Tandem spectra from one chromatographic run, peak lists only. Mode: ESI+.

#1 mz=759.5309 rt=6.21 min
86.098 4; 125.000 10; 184.073 100; 184.962 7; 185.076 36; 497.343 4; 757.135 16

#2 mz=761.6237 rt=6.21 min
184.073 100; 185.076 50; 186.078 37; 187.080 5; 759.137 6

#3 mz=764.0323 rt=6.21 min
184.073 41; 185.077 23; 186.076 27; 187.080 9; 623.503 100; 761.576 11

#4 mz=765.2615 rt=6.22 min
623.503 100; 624.505 88; 758.563 6

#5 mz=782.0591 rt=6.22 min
184.073 100; 598.487 8; 722.481 8; 758.572 5; 759.571 5; 780.554 8

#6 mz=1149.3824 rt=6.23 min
184.072 9; 758.567 100; 759.568 12; 780.548 20; 781.553 15; 782.567 49

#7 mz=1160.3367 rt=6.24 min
184.073 10; 721.487 9; 745.477 6; 758.571 80; 759.570 17; 780.550 100; 781.554 20; 782.565 43; 804.550 41; 1160.341 56

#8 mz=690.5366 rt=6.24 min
184.073 28; 450.290 2; 480.332 1; 549.485 25; 690.542 100

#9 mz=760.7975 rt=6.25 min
125.000 6; 184.074 100; 185.077 62; 186.078 36; 758.133 16

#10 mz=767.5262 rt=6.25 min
184.073 23; 626.511 5; 758.569 100; 759.572 38

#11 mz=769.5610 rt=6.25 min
184.073 46; 185.076 6; 575.496 4; 597.483 14; 721.479 25; 758.568 100; 759.563 10; 760.571 10; 761.580 7; 762.590 8

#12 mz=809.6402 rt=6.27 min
125.000 6; 184.073 100; 185.076 42; 806.988 17

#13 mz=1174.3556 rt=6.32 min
184.072 6; 746.565 36; 758.564 11; 780.547 15; 784.581 100; 785.586 6; 806.564 27

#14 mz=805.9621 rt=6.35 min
184.072 45; 784.583 100; 785.587 99; 786.586 5

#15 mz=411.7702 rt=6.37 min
86.098 5; 319.194 31; 337.208 8; 345.210 100; 363.229 9; 411.770 31

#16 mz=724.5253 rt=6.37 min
335.262 4; 337.273 22; 388.258 12; 390.271 2; 583.508 40; 724.519 100

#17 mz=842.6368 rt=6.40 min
184.073 14; 784.585 100; 842.631 20

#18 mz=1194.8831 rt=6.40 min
184.073 9; 784.585 80; 785.588 100; 786.588 53; 787.593 9

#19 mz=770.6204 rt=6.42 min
579.532 15; 580.537 21; 581.540 100; 753.552 8

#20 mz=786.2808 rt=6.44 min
184.073 100; 185.076 16

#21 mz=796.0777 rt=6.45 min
184.073 100; 185.075 7; 623.498 10; 747.474 5; 747.498 6; 748.490 6; 766.571 74; 784.581 49; 785.587 31; 796.067 18

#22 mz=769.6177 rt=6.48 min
184.073 47; 185.076 10; 579.533 11; 580.537 100; 752.544 10

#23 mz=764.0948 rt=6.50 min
184.072 79; 579.529 37; 734.558 11; 735.571 21; 736.578 22; 742.574 100; 743.568 25; 744.591 10; 753.572 10; 754.583 15

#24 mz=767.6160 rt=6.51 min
184.073 100; 185.076 19; 626.521 47; 765.107 5

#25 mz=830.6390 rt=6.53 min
184.072 15; 647.498 5; 743.573 9; 771.487 7; 772.579 100

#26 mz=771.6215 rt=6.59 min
184.072 52; 185.075 12; 186.077 8; 577.517 5; 599.498 11; 723.492 16; 760.583 100; 761.586 6; 762.592 9; 763.591 7

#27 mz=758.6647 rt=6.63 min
184.073 100; 185.076 19; 740.611 5

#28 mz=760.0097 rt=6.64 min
184.073 100; 185.076 7

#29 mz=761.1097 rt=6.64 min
86.098 4; 125.000 10; 184.073 100; 758.144 6

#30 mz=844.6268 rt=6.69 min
184.072 36; 786.597 93; 834.598 25; 835.600 48; 836.606 44; 837.613 18; 844.621 100

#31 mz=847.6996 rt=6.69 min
184.072 13; 760.582 100; 789.609 7

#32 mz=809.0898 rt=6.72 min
146.981 12; 184.073 68; 603.532 26; 625.515 81; 626.520 11; 749.507 100; 786.605 27; 787.602 40; 788.607 46; 789.608 25

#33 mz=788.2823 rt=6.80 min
124.999 5; 184.073 100; 185.076 21

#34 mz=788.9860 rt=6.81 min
125.000 6; 184.073 100; 185.076 52; 186.077 27; 786.073 15

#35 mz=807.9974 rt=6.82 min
184.073 48; 786.600 100; 787.603 95; 788.610 5

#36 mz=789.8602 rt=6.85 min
184.073 100; 185.076 49; 186.077 36; 187.080 5; 786.599 6; 787.071 9

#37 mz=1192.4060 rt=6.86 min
184.072 11; 786.596 100; 787.603 62; 788.605 21; 808.583 5; 809.583 6; 810.594 39; 811.601 27; 812.611 21

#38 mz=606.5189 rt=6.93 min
239.150 29; 243.209 8; 261.224 8; 285.240 9; 309.243 7; 311.260 19; 335.259 15; 337.278 8; 571.470 100; 589.486 43

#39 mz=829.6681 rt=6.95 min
184.073 26; 465.343 1; 769.587 2; 771.634 5; 811.663 1; 812.614 10; 829.676 100

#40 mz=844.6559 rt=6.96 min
184.073 20; 786.598 100

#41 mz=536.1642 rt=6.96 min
147.065 11; 221.084 8; 281.051 100; 299.062 16; 326.966 16; 341.018 14; 415.036 31; 503.105 42; 519.137 29; 536.166 92

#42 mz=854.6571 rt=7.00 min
184.072 15; 796.617 100

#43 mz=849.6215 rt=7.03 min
184.073 19; 762.601 72; 849.631 100

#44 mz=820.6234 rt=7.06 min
184.073 22; 762.600 43; 820.622 100

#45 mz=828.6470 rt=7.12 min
184.072 18; 768.609 8; 770.601 100; 828.656 62

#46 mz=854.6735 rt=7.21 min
184.073 13; 794.619 7; 796.616 100; 854.667 21

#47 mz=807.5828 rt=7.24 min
579.533 9; 624.564 67; 720.554 5; 748.556 100

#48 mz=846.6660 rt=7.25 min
184.073 14; 788.614 100

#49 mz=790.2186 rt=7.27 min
184.073 100; 185.076 15

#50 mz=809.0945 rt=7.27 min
184.072 20; 580.539 9; 625.570 74; 748.573 11; 749.563 100; 785.632 9; 786.657 9; 788.609 25; 789.595 15; 809.095 12

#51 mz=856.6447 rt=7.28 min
184.073 13; 650.581 1; 774.585 1; 797.621 2; 798.633 19; 856.642 100

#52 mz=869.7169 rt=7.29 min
184.072 15; 811.666 100; 869.717 14

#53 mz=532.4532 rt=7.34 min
143.016 37; 161.026 4; 329.215 44; 515.412 100

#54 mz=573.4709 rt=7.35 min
59.063 77; 299.227 13; 313.270 16; 355.282 22; 356.283 20; 383.311 48; 384.316 100; 411.332 13; 412.354 41; 550.643 15

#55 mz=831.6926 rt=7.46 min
184.073 25; 773.646 48; 831.692 100

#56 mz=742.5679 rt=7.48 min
184.072 8; 337.267 8; 352.361 6; 406.305 11; 601.514 6; 601.546 6; 699.491 4; 706.619 9; 724.624 25; 742.568 100

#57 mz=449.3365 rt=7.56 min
59.063 100; 410.305 5; 419.313 24; 419.806 4; 449.335 92

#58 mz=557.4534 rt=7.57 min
59.063 100; 372.232 12

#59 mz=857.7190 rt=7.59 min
184.072 15; 799.668 100; 857.718 24

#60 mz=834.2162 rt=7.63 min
534.971 48; 549.021 17; 612.606 18; 623.041 43; 711.104 46; 727.139 42; 817.161 16; 817.191 90; 832.652 16; 834.213 100

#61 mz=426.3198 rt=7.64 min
136.930 5; 162.948 8; 180.960 1; 240.032 3; 264.270 14; 307.203 3; 417.317 18; 426.319 100

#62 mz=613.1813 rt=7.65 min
221.085 3; 281.055 3; 282.051 3; 284.047 3; 355.067 5; 356.069 11; 357.070 14; 358.069 16; 403.985 3; 613.180 100

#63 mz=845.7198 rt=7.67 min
184.073 19; 787.668 100; 845.717 13

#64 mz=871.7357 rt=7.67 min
184.072 16; 813.682 100; 871.731 16

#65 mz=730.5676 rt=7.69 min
294.316 2; 307.296 2; 339.290 44; 367.317 2; 392.290 24; 462.282 3; 589.551 14; 728.214 2; 730.573 100

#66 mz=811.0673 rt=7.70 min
626.580 10; 627.588 50; 750.560 4; 751.578 100

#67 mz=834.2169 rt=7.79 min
221.085 29; 534.969 32; 623.039 35; 711.114 52; 727.132 42; 727.161 28; 776.580 25; 799.169 32; 804.651 28; 817.194 100

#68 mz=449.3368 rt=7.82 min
59.063 100; 419.329 11; 449.339 72

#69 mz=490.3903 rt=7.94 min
58.074 12; 100.113 30; 201.152 8; 301.224 21; 327.251 91; 328.252 100; 329.228 10; 329.256 86; 329.281 8; 449.337 8

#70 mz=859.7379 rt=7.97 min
184.072 16; 801.680 100

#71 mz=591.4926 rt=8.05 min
59.063 3; 223.125 4; 325.033 3; 369.350 5; 429.371 24; 429.407 3; 430.377 3; 445.366 12; 533.348 10; 591.490 100

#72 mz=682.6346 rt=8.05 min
88.113 59; 247.244 4; 339.292 10; 603.541 10; 609.391 4; 664.612 6; 665.465 25; 665.487 7; 665.564 4; 682.629 100

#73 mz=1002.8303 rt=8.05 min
149.023 11; 279.158 8; 391.283 100; 408.312 5; 577.517 85; 595.524 6; 612.554 48; 1002.831 25

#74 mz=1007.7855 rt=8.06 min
413.265 70; 617.510 100; 1007.783 61

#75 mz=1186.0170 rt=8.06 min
591.468 6; 591.497 47; 615.536 8; 616.527 6; 617.506 100; 617.535 9; 643.521 31; 644.524 22; 645.522 8; 1186.025 38

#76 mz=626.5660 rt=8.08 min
135.121 3; 327.250 6; 327.279 3; 339.279 4; 339.301 7; 355.282 4; 465.380 7; 591.530 7; 608.601 13; 626.559 100

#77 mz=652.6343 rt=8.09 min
355.283 62; 355.312 23; 379.287 56; 407.317 33; 519.437 55; 547.470 49; 575.506 27; 617.547 100; 634.605 21; 643.513 38

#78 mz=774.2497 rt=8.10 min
221.085 36; 341.016 24; 415.041 35; 563.081 24; 651.135 37; 667.172 64; 739.221 66; 757.214 39; 757.247 28; 774.249 100

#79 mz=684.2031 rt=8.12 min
207.032 5; 221.084 14; 266.998 5; 281.051 9; 341.018 40; 355.070 35; 359.028 7; 400.984 7; 429.088 70; 684.199 100

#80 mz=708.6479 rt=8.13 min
88.077 6; 88.112 45; 221.088 19; 307.320 6; 341.020 23; 355.069 5; 359.029 9; 593.506 6; 691.471 20; 708.653 100

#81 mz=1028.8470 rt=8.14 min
149.023 8; 279.157 6; 330.276 9; 339.289 9; 391.282 65; 603.533 100; 621.544 9; 638.571 53; 815.700 6; 1028.838 18

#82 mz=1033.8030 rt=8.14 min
413.265 35; 643.523 100; 838.678 5; 1033.804 40

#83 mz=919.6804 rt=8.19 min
654.619 8; 778.601 17; 837.676 84; 837.727 6; 919.681 100

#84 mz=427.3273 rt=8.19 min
71.081 2; 86.098 2; 95.084 2; 162.946 12; 185.120 2; 264.266 14; 295.199 1; 344.989 7; 418.321 16; 427.329 100

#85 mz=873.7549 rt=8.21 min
184.072 14; 815.695 100; 873.747 14

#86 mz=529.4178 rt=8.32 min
59.064 70; 139.123 36; 147.039 15; 165.054 29; 221.119 51; 259.166 24; 413.272 15; 415.999 16; 473.405 6; 529.424 100

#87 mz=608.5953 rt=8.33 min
224.234 4; 236.234 27; 250.251 4; 572.584 6; 590.582 100; 608.598 18

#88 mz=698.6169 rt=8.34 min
88.113 19; 243.205 5; 248.247 5; 282.279 5; 369.352 46; 370.350 10; 371.361 13; 638.170 11; 663.565 14; 698.614 100

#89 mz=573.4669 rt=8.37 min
59.063 27; 88.114 7; 102.129 10; 155.142 7; 355.287 8; 356.276 11; 356.294 13; 383.312 60; 384.318 100; 412.352 39

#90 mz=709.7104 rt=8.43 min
59.061 2; 88.113 33; 264.271 6; 586.630 2; 604.598 15; 622.613 8; 622.635 2; 674.649 2; 709.714 100

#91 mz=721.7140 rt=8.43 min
88.113 22; 264.274 16; 370.355 13; 404.317 12; 604.600 35; 616.605 13; 653.324 12; 661.509 13; 686.562 9; 721.714 100

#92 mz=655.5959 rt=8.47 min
59.063 18; 355.284 14; 381.300 10; 549.417 8; 607.632 12; 619.607 12; 620.569 8; 637.634 73; 638.292 8; 655.590 100

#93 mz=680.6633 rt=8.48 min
59.063 17; 381.300 4; 383.314 3; 463.377 3; 491.409 2; 519.439 3; 604.596 3; 607.384 2; 663.456 12; 680.667 100

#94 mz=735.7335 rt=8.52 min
88.113 31; 264.269 3; 612.607 2; 630.612 17; 648.630 6; 675.509 2; 735.732 100

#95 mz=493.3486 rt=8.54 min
71.089 2; 102.128 38; 103.132 16; 327.252 10; 327.273 2; 349.229 4; 412.107 3; 493.348 100

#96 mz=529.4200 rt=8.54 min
59.061 100; 139.123 50; 165.091 12; 469.109 10; 529.415 60

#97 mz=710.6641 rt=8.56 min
88.112 100; 89.114 8; 369.345 16; 604.620 20; 605.600 14; 605.627 15; 623.612 26; 628.616 17; 669.235 17; 710.667 89

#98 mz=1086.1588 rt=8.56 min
668.963 3; 742.974 4; 788.886 3; 802.935 4; 876.963 10; 891.015 3; 965.022 29; 1053.099 53; 1069.127 35; 1086.153 100

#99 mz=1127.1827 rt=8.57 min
59.065 19; 165.088 2; 479.386 12; 628.603 26; 735.738 43; 736.725 53; 876.950 16; 1127.192 100

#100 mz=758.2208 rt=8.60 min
147.066 4; 221.084 11; 281.052 41; 299.062 9; 341.018 21; 355.070 19; 415.037 18; 429.089 30; 503.108 39; 758.219 100

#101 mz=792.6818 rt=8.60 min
88.113 19; 310.310 11; 385.263 6; 385.294 3; 493.381 5; 493.395 13; 495.420 3; 519.405 19; 641.554 8; 792.673 100

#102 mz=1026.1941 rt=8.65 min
221.084 3; 683.002 3; 728.922 5; 742.972 6; 816.992 13; 831.043 5; 905.059 30; 993.134 34; 1009.164 12; 1026.189 100

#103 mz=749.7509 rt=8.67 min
88.114 15; 102.127 13; 359.370 6; 369.346 7; 370.350 16; 632.615 9; 644.633 22; 650.630 15; 650.663 15; 749.749 100

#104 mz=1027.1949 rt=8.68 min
221.086 3; 618.617 16; 636.628 9; 684.009 3; 743.973 3; 817.998 7; 906.060 21; 994.132 30; 1010.167 15; 1027.190 100

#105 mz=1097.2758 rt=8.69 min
59.063 32; 88.112 100; 706.660 83

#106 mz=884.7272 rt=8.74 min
259.204 3; 547.471 14; 567.428 2; 569.468 2; 573.492 4; 575.500 9; 587.457 3; 597.495 3; 849.693 56; 884.723 100

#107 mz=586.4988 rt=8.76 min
59.064 6; 88.113 68; 327.252 4; 383.337 10; 397.293 4; 411.351 11; 425.361 19; 586.498 100

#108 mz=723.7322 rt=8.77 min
88.113 31; 301.218 7; 369.351 83; 370.355 100; 618.615 20; 636.628 7; 688.579 11; 706.509 10; 706.591 5; 723.732 90

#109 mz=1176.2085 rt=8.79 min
876.956 8; 891.009 6; 965.025 28; 1039.045 4; 1053.099 58; 1069.131 71; 1141.168 6; 1159.181 13; 1159.227 3; 1176.208 100

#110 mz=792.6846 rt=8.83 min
88.113 31; 184.072 1; 607.573 2; 672.635 3; 757.652 2; 792.679 100

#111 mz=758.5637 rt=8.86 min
184.073 13; 281.051 8; 341.015 4; 355.071 4; 415.037 3; 429.087 6; 461.357 4; 503.108 7; 599.501 5; 758.569 100

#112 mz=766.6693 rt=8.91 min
59.064 5; 88.113 15; 102.126 3; 117.102 4; 184.072 3; 581.535 13; 625.518 3; 632.642 9; 749.486 5; 766.667 100

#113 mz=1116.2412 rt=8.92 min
221.083 4; 817.002 5; 831.042 5; 891.008 4; 905.061 18; 993.132 26; 1009.167 23; 1081.205 10; 1099.208 12; 1116.237 100

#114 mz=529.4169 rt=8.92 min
59.063 56; 139.117 4; 139.128 7; 165.092 19; 529.421 100

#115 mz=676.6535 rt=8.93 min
264.267 24; 292.300 18; 310.319 4; 616.175 26; 628.637 7; 640.642 11; 658.646 100; 673.626 15; 676.644 65

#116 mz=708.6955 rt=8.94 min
59.063 20; 409.330 4; 411.346 6; 435.347 5; 463.378 2; 491.406 2; 547.472 2; 575.502 5; 632.631 5; 708.693 100

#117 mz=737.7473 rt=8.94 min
88.113 46; 264.267 4; 614.619 3; 632.631 26; 650.641 10; 737.746 100

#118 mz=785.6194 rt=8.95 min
59.065 26; 184.071 100; 598.464 27; 665.549 28; 672.607 42; 725.564 44; 725.586 37; 726.544 29; 749.611 45; 768.566 75

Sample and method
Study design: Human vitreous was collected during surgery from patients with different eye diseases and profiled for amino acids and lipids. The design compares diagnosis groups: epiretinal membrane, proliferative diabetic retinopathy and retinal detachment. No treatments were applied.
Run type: pooled QC
Method: positive mode
Title: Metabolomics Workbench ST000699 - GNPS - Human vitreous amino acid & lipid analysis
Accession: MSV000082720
